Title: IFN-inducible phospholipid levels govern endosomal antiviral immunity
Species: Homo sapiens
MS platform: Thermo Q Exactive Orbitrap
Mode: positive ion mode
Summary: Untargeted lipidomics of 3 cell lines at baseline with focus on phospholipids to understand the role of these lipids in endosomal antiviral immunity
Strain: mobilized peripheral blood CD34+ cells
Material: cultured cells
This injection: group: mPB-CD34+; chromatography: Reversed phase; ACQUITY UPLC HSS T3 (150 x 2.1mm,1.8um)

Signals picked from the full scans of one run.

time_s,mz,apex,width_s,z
81,332.8688,1.3e4,14,-
81,227.1643,8.8e3,214,-
81,260.8704,8.1e3,30,-
81,153.0912,8.0e3,215,-
81,168.9462,7.6e3,19,-
81,286.8603,6.0e3,11,-
82,198.1854,5.1e4,4,-
82,138.0915,3.8e4,11,-
82,622.7841,2.1e4,22,-
82,211.0968,1.8e4,2,-
82,234.9178,1.6e4,20,-
82,163.1482,1.4e4,4,-
82,165.0912,1.2e4,5,-
82,344.8272,1.0e4,16,-
82,644.7661,1.0e4,18,-
82,638.7570,8.8e3,22,-
82,167.1068,8.7e3,252,-
82,171.1017,7.9e3,118,-
82,229.1436,7.8e3,11,-
82,142.0864,7.0e3,197,-
82,185.1175,7.0e3,129,-
82,213.1851,6.8e3,26,-
83,274.9103,1.2e4,15,-
83,540.7801,9.5e3,20,-
83,616.7713,7.7e3,37,-
83,201.1387,6.3e3,8,-
83,151.1231,6.0e3,16,-
83,398.8410,3.7e4,22,-
83,164.0932,1.6e4,2,-
83,209.1275,1.6e4,5,-
83,600.8026,1.4e4,22,-
83,211.1329,1.3e4,15,-
83,442.8048,1.2e4,22,-
85,502.8254,4.8e4,22,-
85,518.7997,1.6e4,16,-
85,273.1673,5.0e4,5,-
85,251.1857,1.3e4,6,-
85,132.1436,9.9e3,18,-
85,155.1604,9.2e3,33,-
85,379.8457,9.2e3,74,-
85,742.7419,7.1e3,18,-
85,180.1022,6.7e3,13,-
85,193.1226,6.4e3,17,-
85,660.7367,6.1e3,20,-
87,255.1592,4.4e4,4,-
87,401.8275,6.7e3,21,-
87,163.0754,5.9e3,11,-
87,480.8445,1.2e4,31,-
87,360.8744,1.2e4,60,-
87,163.1231,1.1e4,11,-
87,369.8666,8.5e3,38,-
87,758.7150,7.3e3,11,-
89,230.1400,1.2e4,320,-
89,382.8553,9.2e3,49,-
89,185.1286,8.7e3,234,-
89,378.8478,6.8e3,38,-
90,199.1332,6.2e3,18,-
92,141.0913,1.1e4,33,-
92,168.1133,1.0e4,285,-
92,439.7834,7.3e3,26,-
92,126.0915,6.4e3,57,-
93,360.8843,1.2e4,31,-
93,216.1596,6.8e3,7,-
93,357.8638,6.7e3,12,-
94,309.2272,1.3e4,6,-
96,233.0787,1.7e4,4,-
96,331.2094,1.6e4,5,-
96,149.0599,9.6e3,18,-
96,438.7854,6.1e3,26,-
98,474.8255,1.1e4,47,-
98,417.8015,8.2e3,58,-
98,420.8114,7.2e3,18,-
98,338.8929,7.1e3,54,-
98,208.1334,6.0e3,29,-
98,223.1542,6.4e3,51,-
99,127.0157,2.3e4,4,-
99,140.0109,1.3e4,5,-
100,515.7792,9.7e3,54,-
100,156.1021,8.8e3,248,-
100,514.7810,6.6e3,36,-
101,155.1476,1.0e4,31,-
102,300.9135,1.4e4,152,-
102,154.0976,9.7e3,224,-
102,177.1388,6.6e3,78,-
103,163.1331,1.8e4,11,-
103,416.8033,6.3e3,33,-
104,194.1178,3.7e4,341,-
104,195.1382,1.4e4,56,-
104,398.8293,1.4e4,51,-
104,213.1487,1.2e4,13,-
104,209.1175,1.1e4,4,-
104,337.8713,9.1e3,77,-
104,230.1753,7.1e3,179,-
105,166.1228,8.4e3,252,-
105,222.0378,7.8e3,80,-
105,706.4720,6.8e3,5,-
105,238.0153,2.3e4,141,-
105,376.8491,1.6e4,56,-
105,414.8645,1.2e4,53,-
105,354.8671,9.5e3,58,-
105,394.8217,8.0e3,49,-
107,662.4456,8.4e3,6,-
107,221.1538,6.9e3,219,-
107,295.2270,6.0e3,26,-
107,398.9232,8.2e3,67,-
107,242.0894,6.7e3,24,-
107,400.3505,6.6e3,33,-
109,236.9571,2.6e4,141,-
109,395.8197,1.1e4,42,-
109,496.8070,1.1e4,40,-
109,338.8693,1.0e4,89,-
109,244.0963,8.0e3,4,-
109,275.9348,7.4e3,80,-
109,255.9651,7.3e3,89,-
109,384.2960,9.0e3,6,-
109,214.1803,8.8e3,59,-
109,166.0977,7.0e3,7,-
110,319.8987,1.1e4,83,-
110,315.8895,1.0e4,80,-
110,436.8467,9.6e3,71,-
110,236.9949,8.4e3,96,-
110,183.0981,6.8e3,133,-
110,338.9296,6.1e3,47,-
111,243.1190,1.1e4,133,-
111,279.0419,7.8e3,106,-
111,355.8013,7.1e3,42,-
111,166.0865,6.6e3,84,-
111,191.0704,6.2e3,35,-
112,243.1831,6.7e4,4,2
112,521.3358,3.2e4,4,-
112,523.3316,1.0e4,4,-
112,256.8900,6.4e3,58,-
113,139.0503,6.4e3,30,-
113,372.3194,6.4e3,48,-
114,254.2117,9.8e3,5,-
114,277.9337,8.9e3,135,-
115,237.9550,4.2e4,132,-
115,726.1522,8.3e3,7,-
115,338.9034,8.0e3,58,-
115,316.9614,6.2e3,41,-
116,139.0868,1.1e4,264,-
116,127.1276,6.1e3,16,-
116,272.2221,6.1e3,25,-
116,216.1961,1.8e4,4,-
116,125.0712,1.1e4,201,-
116,562.9297,7.6e3,36,-
116,258.2067,7.3e3,4,-
118,158.0127,4.5e4,213,-
118,211.1443,8.8e3,148,-
118,202.0004,7.9e3,169,-
118,242.2843,2.6e4,5,-
118,261.1122,1.7e4,4,-
118,335.9318,1.4e4,75,-
118,259.9611,1.2e4,122,-
118,294.9053,7.0e3,62,-
118,384.3344,6.2e3,14,-
120,166.0516,1.3e4,131,-
120,199.0392,8.2e4,257,-
120,218.9844,2.9e4,116,-
120,297.9169,1.6e4,87,-
120,316.8873,1.2e4,89,-
120,240.9163,9.4e3,152,-
120,392.2878,8.7e3,151,-
120,395.8938,8.7e3,45,-
120,335.9922,6.3e3,49,-
121,136.0217,1.4e4,11,-
122,183.0617,4.4e4,158,-
122,225.1084,2.8e4,153,-
122,170.1177,1.5e4,402,-
122,294.9406,6.4e3,51,-
122,136.0758,6.2e3,141,-
124,262.2379,9.5e3,4,-
124,293.9074,6.1e3,25,-
125,139.0180,3.1e4,228,-
125,281.9428,1.3e4,135,-
125,442.3377,8.2e3,5,-
125,284.9962,6.1e3,21,-
125,218.2117,1.5e4,5,-
125,316.9477,1.2e4,96,-
125,357.9138,7.2e3,90,-
125,520.3329,6.4e3,25,-
127,284.0929,3.2e4,4,-
127,283.0953,3.1e4,4,-
127,265.1225,1.6e4,4,-
127,284.1535,1.3e4,4,-
127,168.1386,9.7e3,7,-
127,141.0914,7.6e3,29,-
127,238.9526,1.0e4,133,-
129,300.9740,7.7e3,146,-
129,168.1021,7.5e3,180,-
129,185.0859,6.5e3,15,-
129,258.8891,6.1e3,42,-
130,172.9758,2.6e4,211,-
130,177.9578,8.1e3,76,-
132,183.0101,1.9e4,259,-
132,228.1960,6.9e4,77,1
132,167.0486,1.7e4,122,-
132,140.9914,1.2e4,274,-
132,157.9885,7.1e3,98,-
132,193.1226,6.7e3,9,-
132,351.0018,6.6e3,18,-
134,433.1497,2.7e4,4,-
134,239.1279,6.5e3,7,-
134,182.0319,2.6e4,212,-
134,222.0552,2.4e4,126,-
134,142.0350,1.0e4,122,-
136,177.0435,1.7e4,276,-
136,516.2090,1.3e4,65,-
136,225.1964,9.5e3,13,-
136,155.1480,1.0e4,29,-
136,176.0232,9.6e3,141,-
136,200.0423,6.3e3,52,-
138,241.0495,1.2e4,149,-
138,201.0722,7.8e3,122,-
140,384.3344,7.1e3,45,-
140,257.0211,6.9e3,104,-
140,327.2016,6.1e3,13,-
141,126.0914,7.3e3,14,-
141,202.1290,5.9e3,82,-
141,175.9854,1.6e4,181,-
141,452.3220,1.2e4,195,-
141,175.1483,9.3e3,107,-
141,691.4690,7.9e3,6,-
141,196.0041,7.8e3,171,-
143,449.1492,1.0e5,5,1
143,200.0231,2.9e4,246,-
143,509.2069,1.7e4,4,-
143,471.1312,1.1e4,4,-
143,132.1332,1.0e4,75,-
143,355.8013,6.1e3,22,-
145,266.1753,4.7e4,4,-
145,143.9811,1.4e4,231,-
145,401.1597,6.6e3,5,-
145,127.1275,6.2e3,14,-
145,205.0861,6.0e3,13,-
145,134.1451,5.9e3,23,-
147,183.9748,8.0e3,9,-
147,298.0729,7.7e3,69,-
147,256.9858,7.1e3,109,-
147,515.0081,6.6e3,13,-
147,372.3194,6.0e3,38,-
147,169.0973,5.9e3,38,-
148,217.9504,8.1e3,140,-
149,132.1337,1.0e4,21,-
150,283.1179,1.2e4,4,-
151,157.9747,2.4e4,287,-
151,186.0796,2.0e4,243,-
151,175.0012,1.1e4,164,-
151,185.0215,1.1e4,171,-
151,244.9541,9.2e3,31,-
151,270.2064,9.2e3,259,-
151,218.1906,7.7e3,128,-
151,253.1801,6.8e3,144,-
151,200.0423,6.2e3,25,-
152,176.9832,3.7e4,249,-
152,315.2644,1.7e4,4,-
152,132.1332,1.2e4,14,-
152,192.1385,1.1e4,179,-
152,144.9823,6.2e3,111,-
152,185.0859,6.0e3,38,-
152,193.1226,6.1e3,23,-
154,250.1779,2.5e4,84,-
154,286.2490,1.7e4,27,-
154,241.0258,1.2e4,94,-
156,278.9315,1.4e4,151,-
156,200.0041,2.3e4,221,-
156,259.0968,1.4e4,274,-
157,158.9725,6.3e4,351,-
159,211.1694,1.0e4,256,-
159,141.1329,9.7e3,107,-
159,193.1589,7.3e3,165,-
160,241.0861,6.1e4,223,-
160,217.0499,8.6e3,190,-
160,520.3330,8.2e3,38,-
160,235.2014,6.0e3,19,-
161,202.9943,2.1e4,256,-
161,185.0591,7.5e3,144,-
161,239.1643,7.0e3,93,-
161,204.0902,6.8e3,126,-
161,373.1284,1.4e4,4,-
161,237.9902,1.3e4,117,-
163,177.9809,7.7e3,133,-
163,156.0093,7.8e3,138,-
165,404.2070,4.7e4,4,1
165,409.1624,4.2e4,4,-
165,425.1363,3.7e4,4,-
165,432.2385,1.3e4,4,-
165,474.2852,1.3e4,4,-
165,199.0152,9.9e3,206,-
165,278.9920,7.6e3,116,-
165,158.0490,5.3e4,352,-
165,194.1292,6.5e3,13,-
165,208.1334,6.3e3,76,-
167,228.1596,7.7e3,215,-
167,141.9835,8.6e4,313,-
167,181.0147,4.8e4,285,-
167,141.9892,1.2e4,205,-
167,496.9005,6.4e3,28,-
168,398.9234,7.6e3,27,-
168,314.2692,7.5e3,139,-
168,222.0378,6.2e3,5,-
168,558.4213,6.0e3,6,-
169,185.0823,1.6e4,219,-
169,272.2220,7.1e3,48,-
169,141.0914,6.9e3,13,-
170,132.1331,1.1e4,8,-
170,127.1274,6.4e3,53,-
171,159.9701,1.2e4,192,-
171,255.2066,9.0e3,186,-
172,225.1487,2.0e4,6,-
172,188.1435,8.1e3,288,-
174,241.1796,7.9e3,146,-
174,184.0570,7.3e3,111,-
174,142.1447,5.9e3,5,-
176,403.1754,1.6e4,4,-
176,283.1178,1.4e4,4,-
176,171.1129,9.0e3,332,-
176,126.0914,6.5e3,20,-
178,192.0067,6.0e3,64,-
178,384.3344,8.0e3,16,-
178,596.2462,6.8e3,9,-
180,477.3804,4.9e4,4,-
180,463.3645,4.5e4,4,-
180,299.9156,8.6e3,146,-
180,216.1596,6.6e3,20,-
180,193.1225,6.3e3,31,-
181,180.0448,7.2e3,141,-
181,156.1603,6.8e3,11,-
181,226.2168,6.1e3,31,-
182,353.2226,2.2e4,4,-
182,240.0657,7.8e3,97,-
182,242.0894,7.3e3,61,-
183,201.0024,3.7e4,309,-
183,430.2439,2.8e4,4,-
183,229.1993,6.2e3,28,-
183,235.2015,6.3e3,15,-
183,126.0910,6.1e3,8,-
185,132.1333,1.2e4,31,-
185,141.1330,9.8e3,31,-
185,258.2066,6.9e3,5,-
185,188.1646,3.7e4,356,-
185,229.1799,6.5e3,75,-
185,207.1382,6.3e3,68,-
185,139.0503,6.2e3,83,-
185,449.1487,6.1e3,25,-
187,596.2460,6.4e3,13,-
187,199.0756,2.6e4,245,-
187,400.3506,7.2e3,29,-
189,155.1069,7.4e3,124,-
189,204.9399,6.3e3,73,-
189,173.0785,5.9e3,8,-
189,172.1697,8.9e4,5,1
189,298.2378,1.0e4,123,-
189,126.0915,6.4e3,11,-
190,188.1283,6.3e3,27,-
191,260.0808,1.5e4,296,-
191,256.9606,1.3e4,113,-
191,141.0914,7.9e3,17,-
194,203.0878,7.7e3,99,-
194,205.1106,6.9e3,74,-
194,471.3069,3.6e4,4,-
194,246.2429,2.3e4,7,-
198,149.0599,1.4e4,5,-
198,134.1437,6.3e3,38,-
200,227.2008,1.4e4,421,-
200,225.1964,6.5e3,53,-
200,305.1573,6.0e3,7,-
201,255.1593,7.9e3,11,-
201,166.0865,6.3e3,37,-
202,421.3356,8.1e3,149,-
202,237.1376,7.7e3,38,-
202,207.1382,7.6e3,22,-
202,362.9571,6.8e3,55,-
203,200.2010,6.9e3,148,-
203,169.1775,6.0e3,42,-
204,174.1491,1.0e4,396,-
204,372.3194,7.1e3,48,-
204,269.1748,6.7e3,4,-
204,171.1857,6.3e3,27,-
204,182.1654,6.1e3,17,-
205,398.9234,7.4e3,41,-
205,181.0649,3.6e4,310,-
205,140.0383,1.7e4,299,-
205,129.1025,1.6e4,523,-
205,285.2255,1.2e4,110,-
205,258.8890,7.4e3,82,-
205,126.0913,6.7e3,4,-
205,223.1541,6.5e3,77,-
205,166.0977,6.4e3,11,-
205,400.3505,6.2e3,5,-
207,599.3908,2.7e4,5,1
207,415.2118,2.1e4,9,-
207,278.9919,6.4e3,24,-
207,244.9325,6.0e3,53,-
207,473.2651,7.2e4,9,1
207,181.0328,9.2e3,48,-
207,156.1603,8.5e3,5,-
207,432.2382,7.4e3,10,-
207,162.0089,6.2e3,66,-
209,220.9712,8.7e3,94,-
